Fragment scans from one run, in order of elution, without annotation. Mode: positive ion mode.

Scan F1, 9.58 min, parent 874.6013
207.9782:100 874.6037:44 667.6055:29 686.6183:19 668.6005:13 184.0509:12 818.6075:11 759.5322:9 872.6237:9 689.5889:9

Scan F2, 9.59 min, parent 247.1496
124.0586:100 148.0605:27 165.0904:11 107.0286:10 160.0541:5 116.9222:4 194.8442:4

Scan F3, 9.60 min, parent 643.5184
518.4896:100 500.4796:92 262.2364:62 520.5070:61 502.4938:57 264.2524:49 280.2496:43 501.4828:41 519.4943:35 503.4945:18

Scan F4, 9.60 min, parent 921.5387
625.2214:100 626.2250:46 627.2191:35 643.2328:34 305.9672:28 644.2355:19 918.5528:16 919.5406:14 628.2210:14 921.5323:12

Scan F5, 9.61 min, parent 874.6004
207.9785:100 667.6023:33 874.6001:31 686.6168:13 668.6055:12 787.5677:10 120.9375:8 687.6242:8 788.5657:7 690.5832:7

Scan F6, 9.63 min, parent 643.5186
518.4910:100 500.4770:85 262.2382:71 520.5058:67 502.4942:67 264.2532:55 280.2500:39 501.4810:36 519.4938:24 503.4989:18

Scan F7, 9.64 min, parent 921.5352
625.2213:100 643.2319:43 626.2243:40 627.2216:37 305.9679:26 644.2345:18 645.2282:16 918.5380:14 921.5396:14 919.5502:14

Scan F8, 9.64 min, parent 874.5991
207.9784:100 874.5979:39 667.6027:32 668.6077:21 818.6093:14 872.6509:12 787.5679:10 686.6216:10 759.5382:10 689.5896:9

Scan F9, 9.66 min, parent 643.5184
518.4897:100 500.4787:85 262.2375:81 520.5056:69 502.4944:69 264.2540:58 519.4952:46 501.4836:40 280.2496:29 521.5058:19

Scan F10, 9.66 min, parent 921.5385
625.2216:100 626.2239:39 643.2289:34 627.2185:32 305.9673:22 645.2299:15 644.2295:14 918.5395:13 919.5419:13 903.5269:10

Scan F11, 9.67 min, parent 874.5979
207.9787:100 874.6008:39 667.6044:31 686.6156:14 668.5975:13 818.6100:11 787.5732:10 120.9365:9 685.6155:9 872.5790:9

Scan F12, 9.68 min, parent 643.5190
518.4915:100 500.4800:78 520.5035:65 502.4953:62 262.2378:51 264.2540:46 280.2495:39 501.4842:37 519.4927:25 503.4968:16

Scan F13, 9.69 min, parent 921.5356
625.2205:100 643.2329:44 626.2225:41 627.2181:36 305.9693:16 645.2296:15 644.2340:14 921.5350:13 918.5417:11 628.2217:10

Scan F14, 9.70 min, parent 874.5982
207.9791:100 874.5972:45 667.5980:28 668.6047:18 686.6166:15 787.5649:13 818.6124:12 872.5927:12 689.5830:10 685.6206:9

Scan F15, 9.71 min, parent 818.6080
759.5323:100 818.6095:60 760.5334:49 184.0508:47 635.5389:32 146.9557:20 613.5560:13 636.5415:13 761.5414:11 614.5615:10

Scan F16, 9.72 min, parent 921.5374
625.2205:100 643.2324:46 627.2205:38 626.2233:31 644.2348:21 645.2312:18 903.5274:15 921.5385:13 628.2254:13 305.9669:13

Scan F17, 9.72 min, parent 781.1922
184.0511:100 781.1948:83 639.5366:39 640.5433:33 353.2983:13 777.6718:12 299.0529:12 778.6702:11 641.5344:11 723.5274:10

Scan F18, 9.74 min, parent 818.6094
759.5355:100 818.6068:83 184.0513:63 760.5386:52 635.5405:42 146.9566:25 636.5419:17 613.5562:14 761.5435:11 86.0624:10

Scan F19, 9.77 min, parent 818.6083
759.5328:100 760.5386:67 818.6068:66 184.0523:63 146.9557:33 635.5378:22 636.5433:14 613.5558:13 761.5356:11 86.0626:10

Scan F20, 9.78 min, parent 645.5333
518.4909:100 500.4793:87 502.4949:82 520.5045:74 262.2371:66 264.2542:61 503.4981:46 280.2503:45 521.5095:31 519.4924:21

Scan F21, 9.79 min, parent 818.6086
759.5356:100 818.6090:77 760.5367:70 184.0514:47 146.9556:35 635.5404:34 613.5547:22 636.5387:19 761.5432:12 86.0623:12

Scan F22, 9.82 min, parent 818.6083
759.5338:100 818.6089:66 184.0509:53 760.5368:49 146.9559:24 635.5378:22 636.5375:15 613.5536:12 761.5452:10 128.1158:7

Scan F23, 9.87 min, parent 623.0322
623.0315:100 540.0042:89 477.9859:34 558.0145:29 475.9900:22 393.9615:19 455.9838:17 413.9713:12 331.9434:11 415.9651:11

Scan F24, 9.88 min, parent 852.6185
667.6040:100 184.0515:60 668.6036:37 669.6081:12 665.5842:12 85.0665:10 428.3115:9 425.2984:6 849.7248:6 666.5928:6

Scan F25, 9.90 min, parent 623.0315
623.0327:100 540.0040:81 477.9853:34 558.0135:25 393.9637:19 475.9889:19 455.9842:16 413.9692:15 331.9420:11 415.9642:9

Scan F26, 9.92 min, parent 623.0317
623.0323:100 540.0036:90 477.9840:34 558.0145:26 393.9633:20 475.9883:18 455.9820:16 331.9421:14 413.9698:10 541.0054:10

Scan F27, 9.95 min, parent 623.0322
623.0317:100 540.0034:96 477.9843:35 558.0137:30 393.9631:20 475.9888:20 455.9816:18 413.9712:13 415.9657:13 541.0060:12

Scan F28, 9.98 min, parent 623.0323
623.0327:100 540.0042:92 477.9860:33 558.0139:25 393.9628:24 455.9834:17 475.9896:17 413.9697:11 415.9641:9 541.0065:8

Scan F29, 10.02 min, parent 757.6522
184.0517:100 311.2612:43 757.6502:39 161.1098:28 129.9749:25 147.9882:22 147.0905:22 383.3589:20 755.6244:20 97.0688:19

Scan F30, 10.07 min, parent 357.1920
355.1777:100 357.1914:92 184.8684:23 355.2752:14 163.0490:12 223.0812:11 93.0382:11 255.1175:11 339.1875:11 287.1455:10

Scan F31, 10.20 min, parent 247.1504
124.0588:100 148.0616:30 165.0906:19 107.0303:16 189.0918:6 145.9238:5 65.9965:5

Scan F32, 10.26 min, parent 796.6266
184.0519:100 796.6278:11 185.0556:5

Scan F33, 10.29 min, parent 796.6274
184.0515:100 796.6249:9 185.0534:7 653.5457:4 793.6049:4

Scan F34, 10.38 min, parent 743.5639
743.5631:100 335.1723:68 184.0524:58 741.5840:32 333.1948:12 336.1776:11 383.3578:8 315.1771:8 369.3440:8 741.4971:5

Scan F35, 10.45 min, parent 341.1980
341.1975:100 339.1807:28 179.0428:9 339.1325:8 204.0418:7 147.0894:6 223.0779:6

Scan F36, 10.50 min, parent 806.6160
806.6161:100 804.6171:5 804.6866:5 803.6266:5 610.5628:3 95.0527:2 165.0708:2 369.3473:2 210.1624:2 128.1163:2

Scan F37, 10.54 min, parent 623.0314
623.0310:100 540.0035:97 477.9850:39 558.0189:30 455.9831:20 393.9622:16 475.9918:16 415.9653:14 351.9528:14 413.9673:13

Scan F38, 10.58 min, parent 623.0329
623.0311:100 540.0034:96 477.9820:36 558.0128:31 393.9632:22 475.9901:18 455.9833:17 413.9729:16 415.9655:13 351.9509:10

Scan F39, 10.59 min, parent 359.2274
359.2278:100 357.1903:25 145.0727:6 183.0933:5 131.0582:5 343.1814:5

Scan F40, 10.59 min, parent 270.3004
270.3010:100 186.2001:32 226.2349:13 268.2518:5 227.2357:5 102.0959:4 184.1818:3 148.0606:3

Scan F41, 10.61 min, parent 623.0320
623.0316:100 540.0024:97 558.0155:33 393.9622:25 477.9818:23 475.9911:16 413.9674:13 415.9641:12 351.9503:12 455.9797:9

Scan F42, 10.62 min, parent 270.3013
270.3000:100 186.1998:38 226.2351:18 254.2312:10 184.1815:5 228.1083:5 114.1013:4 109.0702:4

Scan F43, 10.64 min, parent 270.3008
270.3008:100 186.1995:47 226.2345:15 227.2379:7 209.1376:5 114.0979:5 254.2337:4 133.0705:4 187.2012:4 102.0980:4

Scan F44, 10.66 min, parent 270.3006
270.2998:100 186.1996:33 226.2351:18 83.0510:10 268.2462:8 184.1848:5 116.9489:4 105.0396:4 102.0963:3 159.0897:3

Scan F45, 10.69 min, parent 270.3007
270.3015:100 186.2000:27 226.2367:15 184.1828:9 187.2058:6 227.2399:5 254.2306:3 209.1319:3 142.1295:3 268.2466:3

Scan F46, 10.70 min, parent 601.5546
601.5551:100 179.1205:20 349.2648:13 599.5359:12 377.2927:9 331.2519:9 350.2629:6 226.9326:5 163.1244:5 598.5740:4

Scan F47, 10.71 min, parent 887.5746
591.2595:100 609.2694:47 592.2615:39 887.5743:25 610.2731:20 608.2607:17 531.2369:12 869.5656:11 593.2673:9 559.2320:9

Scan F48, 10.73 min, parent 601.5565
601.5540:100 179.1190:19 349.2610:19 377.2987:8 599.5280:8 599.4551:6 180.1261:5 307.2541:5 173.1100:5 350.2695:4

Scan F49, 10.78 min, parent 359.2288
359.2294:100 357.1920:16 159.0891:6 298.1342:5 165.0323:4 297.1326:4

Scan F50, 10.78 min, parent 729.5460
349.1897:100 729.5458:92 321.1559:45 685.4413:21 383.3607:18 726.5551:15 322.1572:13 350.1912:12 727.5802:12 686.4392:12

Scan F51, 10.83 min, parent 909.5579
631.2543:100 909.5562:84 632.2568:42 537.2249:25 555.2375:19 613.2426:15 587.2603:14 581.2179:14 538.2276:10 633.2591:7

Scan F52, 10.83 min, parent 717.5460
349.1890:100 717.5461:92 350.1930:17 369.3470:12 715.5762:4 714.5794:4 161.1101:4 149.1079:3

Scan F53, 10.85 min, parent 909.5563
909.5575:100 631.2539:88 632.2548:41 537.2242:34 555.2349:25 613.2435:23 587.2614:20 581.2172:15 538.2297:11 633.2618:11

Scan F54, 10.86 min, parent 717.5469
349.1884:100 717.5451:92 350.1916:20 369.3422:11 370.3467:5 149.1086:3

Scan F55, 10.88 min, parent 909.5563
631.2523:100 909.5552:89 632.2554:47 537.2237:28 613.2415:19 555.2360:18 587.2629:14 581.2148:13 614.2454:9 538.2254:9

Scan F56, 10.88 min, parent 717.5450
717.5461:100 349.1881:97 350.1920:20 369.3404:6 147.0911:3 370.3456:3

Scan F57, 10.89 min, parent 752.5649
361.2633:100 362.2675:51 392.2845:38 203.1601:18 363.2723:10 611.5433:10 123.0892:10 294.3015:9 117.0401:9 107.0534:9

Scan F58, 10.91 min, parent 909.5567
631.2535:100 909.5550:94 632.2566:40 537.2234:24 555.2350:20 613.2437:17 587.2623:15 581.2152:13 538.2267:10 556.2388:8

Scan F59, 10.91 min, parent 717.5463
349.1885:100 717.5446:86 350.1919:19 369.3452:8 351.1984:4 161.1067:4 370.3470:4 715.6035:3 147.0916:3

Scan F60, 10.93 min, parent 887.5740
591.2596:100 609.2697:46 592.2624:40 887.5733:24 610.2733:19 608.2630:14 531.2361:11 869.5629:11 559.2316:9 593.2652:9

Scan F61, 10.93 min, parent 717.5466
349.1882:100 717.5435:87 350.1934:28 369.3450:8 370.3418:5 715.5687:5 175.1248:3 161.1097:3

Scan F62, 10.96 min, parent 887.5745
591.2593:100 609.2694:49 592.2626:43 887.5736:23 610.2741:19 608.2628:15 531.2357:13 869.5626:11 559.2317:11 549.2477:9

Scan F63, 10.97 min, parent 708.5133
607.3903:100 551.3272:94 663.4538:86 495.2626:78 608.3929:47 664.4585:41 552.3301:37 496.2658:25 439.1977:17 553.3342:9

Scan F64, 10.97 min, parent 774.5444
731.4990:100 774.5455:81 163.9848:66 732.5063:54 633.5195:42 120.9362:26 771.6350:25 463.2163:21 634.5308:20 184.0506:19

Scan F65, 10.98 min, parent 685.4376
685.4374:100 682.6016:1

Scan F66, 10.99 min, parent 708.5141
551.3270:100 607.3911:89 495.2622:78 663.4551:75 608.3947:41 664.4568:38 552.3306:35 496.2670:23 439.1975:14 665.4620:9

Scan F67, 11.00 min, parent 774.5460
774.5427:100 731.4970:79 163.9843:68 732.5032:50 633.5195:49 111.0615:32 771.6290:24 463.2150:23 120.9378:22 634.5239:19

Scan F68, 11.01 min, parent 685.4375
685.4373:100

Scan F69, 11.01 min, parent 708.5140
551.3267:100 607.3907:95 495.2625:82 663.4545:77 608.3939:43 552.3304:39 664.4579:38 496.2656:27 439.1980:14 665.4598:9

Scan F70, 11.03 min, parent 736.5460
74.0611:100 369.3416:16 75.0656:14 736.5552:13 331.1786:8 347.2492:8 663.4642:7 733.5565:6 370.3449:6 733.6217:6

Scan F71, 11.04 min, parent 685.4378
685.4379:100

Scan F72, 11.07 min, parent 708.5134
551.3253:100 607.3902:88 495.2613:88 663.4544:71 552.3289:46 608.3954:36 664.4592:32 496.2650:25 439.1960:14 665.4597:12

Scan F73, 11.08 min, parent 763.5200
101.0391:100 760.5916:37 102.0961:18 761.5972:18 377.2217:17 384.3621:13 226.9328:13 147.0894:11 383.3596:11 559.5123:9

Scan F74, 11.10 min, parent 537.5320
282.2653:100 283.2684:21 299.2924:20 281.2804:20 537.5321:5 300.2993:4

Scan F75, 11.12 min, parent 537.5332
282.2651:100 299.2920:21 283.2686:19 281.2803:15 300.2969:5

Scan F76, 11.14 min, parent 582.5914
282.2644:100 299.2928:46 281.2802:20 537.5316:16 283.2679:15 300.2967:10 538.5381:8 580.6384:5

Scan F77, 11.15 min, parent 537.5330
282.2662:100 283.2685:25 299.2926:22 281.2808:19 300.2985:4 284.2743:3

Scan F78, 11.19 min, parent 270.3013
270.3007:100 186.1993:35 226.2374:14 184.1833:5 135.0514:3 100.0821:3 254.2316:3 268.2448:2 204.0430:2 186.1735:2

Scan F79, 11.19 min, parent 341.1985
341.1969:100 339.1804:28 275.1333:6 205.0222:6 325.1921:5 96.9954:5

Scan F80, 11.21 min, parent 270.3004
270.3000:100 186.1997:37 226.2351:22 254.2385:6 184.1860:4 187.2017:4 227.2348:3 230.1183:3 132.9641:2 83.0493:2

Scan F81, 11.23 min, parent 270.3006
270.3013:100 186.2001:37 226.2345:17 184.1850:5 187.2046:5 254.2339:4 268.2541:2 268.1293:2

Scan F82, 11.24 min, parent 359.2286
359.2285:100 357.1914:22 123.0514:4 90.9424:3

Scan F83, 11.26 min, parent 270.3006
270.3008:100 186.2005:32 226.2359:13 187.2025:5 83.0510:4 204.0439:4 268.2492:3 100.0808:3 230.1209:2 85.0661:2

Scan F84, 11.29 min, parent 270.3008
270.3003:100 186.2002:39 226.2323:12 187.2057:7 268.2468:5 184.1836:4 227.2357:3 102.0964:2 85.0662:2 128.1126:2

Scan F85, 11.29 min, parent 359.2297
359.2286:100 357.1983:21 90.9452:8 173.0719:4 171.0954:4 95.0525:4 187.0156:3

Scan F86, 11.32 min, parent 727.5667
727.5649:100 319.1753:85 685.4352:50 686.4417:21 349.1898:19 320.1769:18 724.5897:14 725.5988:9 383.3588:5 687.4383:5

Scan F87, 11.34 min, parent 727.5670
727.5648:100 319.1775:59 685.4393:40 349.1869:32 686.4373:19 320.1830:12 724.5909:12 383.3590:5 723.5811:4 725.5954:4

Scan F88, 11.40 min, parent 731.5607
349.1887:100 731.5609:99 350.1904:14 383.3575:9 728.5676:6 729.5779:4 687.4469:3 729.6212:3 147.0906:3

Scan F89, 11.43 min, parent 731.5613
731.5607:100 349.1884:94 350.1923:22 383.3563:4 728.6151:4 729.6143:4 149.1090:4 351.1953:3

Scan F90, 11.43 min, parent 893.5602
539.2397:100 540.2420:43 615.2594:31 893.5656:31 616.2585:12 541.2466:7 614.2505:4

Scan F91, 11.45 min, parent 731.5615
731.5618:100 349.1887:90 350.1920:23 383.3555:4 728.5972:4 149.1070:3 351.1968:3

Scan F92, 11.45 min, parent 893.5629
539.2401:100 540.2435:37 893.5615:27 615.2578:24 616.2653:9 541.2453:6 614.2520:4 583.2313:3

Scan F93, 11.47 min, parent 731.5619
349.1883:100 731.5603:90 350.1922:21 728.6121:3

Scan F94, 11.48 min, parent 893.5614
539.2388:100 540.2436:33 893.5583:29 615.2573:21 616.2628:6 541.2432:6

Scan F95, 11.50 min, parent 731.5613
349.1886:100 731.5607:95 350.1915:21

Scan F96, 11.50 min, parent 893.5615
539.2393:100 540.2427:38 893.5611:33 615.2578:26 616.2581:10 541.2452:8 614.2499:4 583.2278:4

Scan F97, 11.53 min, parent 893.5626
539.2404:100 540.2426:36 893.5605:26 615.2587:17 541.2430:8 616.2618:7 614.2499:3

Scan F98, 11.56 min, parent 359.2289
359.2274:100 357.1959:15 90.9430:5 107.0553:4

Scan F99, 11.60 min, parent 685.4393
685.4414:100 682.5974:22 683.6163:17 277.0885:5 683.3613:5 197.0544:5 165.0668:4 285.1265:3 313.1531:3 223.0643:3

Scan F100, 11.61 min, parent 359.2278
359.2288:100 357.1954:16 226.9292:8 90.9434:7 158.9405:5 297.1291:5 119.0574:5 331.1801:5

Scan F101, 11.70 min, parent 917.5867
621.2704:100 917.5843:65 639.2798:60 622.2765:38 899.5723:30 638.2705:24 623.2818:24 640.2798:21 900.5801:15 589.2402:10

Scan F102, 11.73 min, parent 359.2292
359.2294:100 357.1935:27 90.9434:16 273.0962:5 158.9408:5 121.0716:5

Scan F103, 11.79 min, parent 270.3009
270.3006:100 186.2000:31 226.2358:15 102.0963:4 268.2445:3 230.1250:3 227.2389:3 228.2465:3 184.1837:2 100.0809:2

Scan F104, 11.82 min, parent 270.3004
270.3007:100 186.1997:26 226.2348:14 268.2479:5 227.2353:4 102.0973:3 184.1860:3 83.0534:3 187.1979:2 232.1189:2

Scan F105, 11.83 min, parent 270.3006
270.3009:100 186.1995:30 226.2338:18 102.0952:7 184.1816:6 268.2440:5 114.0998:4 187.2028:4 83.0522:3 230.1258:3

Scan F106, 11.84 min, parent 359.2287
359.2281:100 357.1941:23 357.1566:7 134.0083:5 222.9560:4 243.0540:4

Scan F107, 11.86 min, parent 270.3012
270.3001:100 186.1991:25 226.2348:14 268.2503:6 102.0956:4 187.2033:4 184.1851:4 83.0495:3 185.1917:2 230.1205:2

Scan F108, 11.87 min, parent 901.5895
591.2585:100 623.2856:47 592.2648:44 901.5926:43 624.2896:23 563.2652:14 869.5563:14 531.2379:13 870.5651:13 622.2780:12

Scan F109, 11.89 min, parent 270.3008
270.3006:100 186.2008:32 226.2352:18 187.2068:6 184.1814:6 230.1208:6 102.0962:5 134.0473:3 226.9084:2 227.2417:2

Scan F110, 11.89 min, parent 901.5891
591.2589:100 623.2847:44 901.5903:35 592.2607:34 563.2632:16 869.5659:16 624.2910:13 870.5653:11 559.2306:11 593.2642:10

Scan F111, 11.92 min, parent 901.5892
591.2578:100 592.2630:55 623.2874:49 901.5911:45 624.2928:21 869.5612:18 563.2640:18 531.2358:15 870.5629:14 559.2303:13

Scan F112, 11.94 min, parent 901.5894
591.2592:100 592.2626:49 623.2870:47 901.5911:46 563.2664:21 869.5591:20 624.2910:18 870.5668:13 622.2787:13 531.2389:11

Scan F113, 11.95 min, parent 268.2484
226.2343:100 186.2000:94 268.2466:32 227.2364:19 83.0508:13 184.1835:12 132.9621:11 102.0980:10 109.0704:10 169.0791:9

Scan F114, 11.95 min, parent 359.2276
359.2291:100 357.1936:23 90.9435:6 210.0862:5 95.0541:4 357.3592:4 175.0506:4 339.1765:4 167.9710:4 165.0696:4

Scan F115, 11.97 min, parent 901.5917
591.2593:100 623.2872:44 592.2619:42 901.5897:36 624.2894:19 563.2634:17 622.2780:15 869.5617:12 531.2345:11 870.5651:10

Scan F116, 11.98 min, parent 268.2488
226.2331:100 186.2016:58 227.2437:17 184.1880:11 133.0742:10 111.0853:9 137.1055:7 226.1827:7

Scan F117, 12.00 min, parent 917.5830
917.5830:100 639.2811:82 625.2218:46 640.2847:40 579.2587:40 885.5586:30 886.5643:26 607.2524:23 580.2616:21 552.2715:18

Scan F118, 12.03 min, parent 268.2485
226.2347:100 186.2017:72 187.2004:18 268.2474:15 227.2388:15 142.1356:10 95.0525:9 230.1239:8 170.1673:8 109.0701:8

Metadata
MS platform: maXis
Study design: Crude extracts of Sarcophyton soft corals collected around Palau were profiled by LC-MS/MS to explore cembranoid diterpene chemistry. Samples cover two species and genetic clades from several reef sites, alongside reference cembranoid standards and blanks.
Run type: blank
Method: C18 reverse phase, ESI positive, maXis
Project: Sarcophyton coral samples from Palau
Tags: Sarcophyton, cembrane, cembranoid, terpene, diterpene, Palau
